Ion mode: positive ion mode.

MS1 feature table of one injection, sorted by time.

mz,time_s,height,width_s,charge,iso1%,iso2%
507.029,253,3.5e1,4,-,-,-
722.055,253,4.1e1,6,-,-,-
566.153,254,8.9e1,3,-,-,-
691.099,254,5.0e1,5,-,-,-
662.091,254,4.3e1,6,-,-,-
723.046,254,6.6e1,6,-,-,-
695.105,254,6.0e1,5,-,-,-
588.080,254,5.7e1,3,-,-,-
549.054,254,5.6e1,3,-,-,-
209.153,254,5.3e1,4,-,-,-
721.052,254,4.9e1,5,-,-,-
733.136,255,1.0e2,4,-,-,-
544.056,255,1.0e2,2,-,-,-
303.050,255,8.5e1,3,-,-,-
690.106,255,8.4e1,3,-,-,-
710.120,255,7.2e1,4,-,-,-
660.096,255,4.2e1,2,-,-,-
564.069,255,3.7e1,3,-,-,-
712.124,255,3.5e1,3,-,-,-
441.031,255,7.1e1,3,-,-,-
1129.205,256,1.5e2,3,1,50,59
638.128,256,1.3e2,3,2,56,-
731.098,256,6.0e1,4,-,-,-
1307.278,256,1.8e2,2,-,-,-
663.134,256,1.7e2,2,-,-,-
519.043,256,1.6e2,3,-,-,-
678.091,256,1.5e2,4,-,-,-
681.096,256,1.0e2,3,-,-,-
521.044,256,9.7e1,3,-,-,-
317.064,256,8.0e1,2,-,-,-
1271.330,256,8.0e1,2,-,-,-
679.105,256,6.7e1,3,-,-,-
731.110,256,5.5e1,6,-,-,-
560.076,256,5.3e1,5,-,-,-
753.063,256,4.7e1,2,-,-,-
443.294,257,1.5e2,3,-,-,-
145.052,257,3.6e1,5,-,-,-
1261.249,259,8.1e1,2,-,-,-
660.075,259,4.7e1,3,-,-,-
1291.256,259,9.9e1,3,-,-,-
1293.264,259,6.6e1,2,-,-,-
379.033,259,6.6e1,4,-,-,-
719.059,259,5.3e1,3,-,-,-
1274.241,259,4.7e1,3,-,-,-
651.110,259,4.5e1,2,-,-,-
717.064,259,4.3e1,3,-,-,-
956.137,259,4.0e1,2,-,-,-
660.085,259,4.0e1,6,-,-,-
502.024,260,1.0e2,3,-,-,-
384.015,260,9.4e1,3,-,-,-
954.137,260,8.7e1,2,-,-,-
385.020,260,5.7e1,4,-,-,-
505.031,260,4.8e1,3,-,-,-
543.254,260,4.6e1,3,-,-,-
746.313,260,5.7e1,3,-,-,-
460.024,260,4.7e1,3,-,-,-
617.340,260,4.3e1,3,-,-,-
512.218,262,7.3e1,5,-,-,-
411.197,262,4.1e1,3,-,-,-
742.241,263,3.7e1,5,-,-,-
147.936,263,6.7e1,17,-,-,-
139.987,263,6.7e1,11,-,-,-
182.962,263,5.3e1,12,-,-,-
178.994,263,4.8e1,4,-,-,-
597.180,264,5.5e1,4,-,-,-
322.993,264,4.1e1,4,-,-,-
206.080,265,1.8e2,3,-,-,-
233.091,265,1.3e2,3,-,-,-
178.086,265,4.1e1,4,-,-,-
223.106,265,1.2e2,3,-,-,-
333.089,265,8.1e1,3,-,-,-
366.115,265,4.9e1,3,-,-,-
297.082,265,4.2e1,10,-,-,-
382.843,265,4.1e1,7,-,-,-
440.055,266,3.8e1,4,-,-,-
512.210,266,3.6e1,5,-,-,-
114.960,266,5.6e1,10,-,-,-
178.992,267,4.5e1,9,-,-,-
146.063,267,3.7e1,13,-,-,-
160.077,268,1.7e2,3,-,-,-
867.222,268,1.4e2,4,1,57,-
142.987,268,5.0e1,6,-,-,-
142.992,269,4.2e1,5,-,-,-
119.961,269,3.7e1,17,-,-,-
207.137,269,1.0e2,2,-,-,-
140.952,269,8.3e1,35,-,-,-
139.990,269,6.6e1,11,-,-,-
225.149,269,5.3e1,3,-,-,-
189.126,269,5.1e1,3,-,-,-
128.952,269,4.8e1,19,-,-,-
281.052,270,3.7e1,4,-,-,-
694.131,272,1.7e2,6,-,-,-
548.072,272,5.5e1,6,-,-,-
1789.442,272,1.3e2,3,1,84,-
434.435,272,1.0e2,4,-,-,-
578.163,272,9.1e1,4,-,-,-
163.132,272,8.6e1,3,-,-,-
1792.919,272,7.2e1,2,-,-,-
1502.338,272,6.1e1,3,2,103,-
960.271,272,6.0e1,3,-,-,-
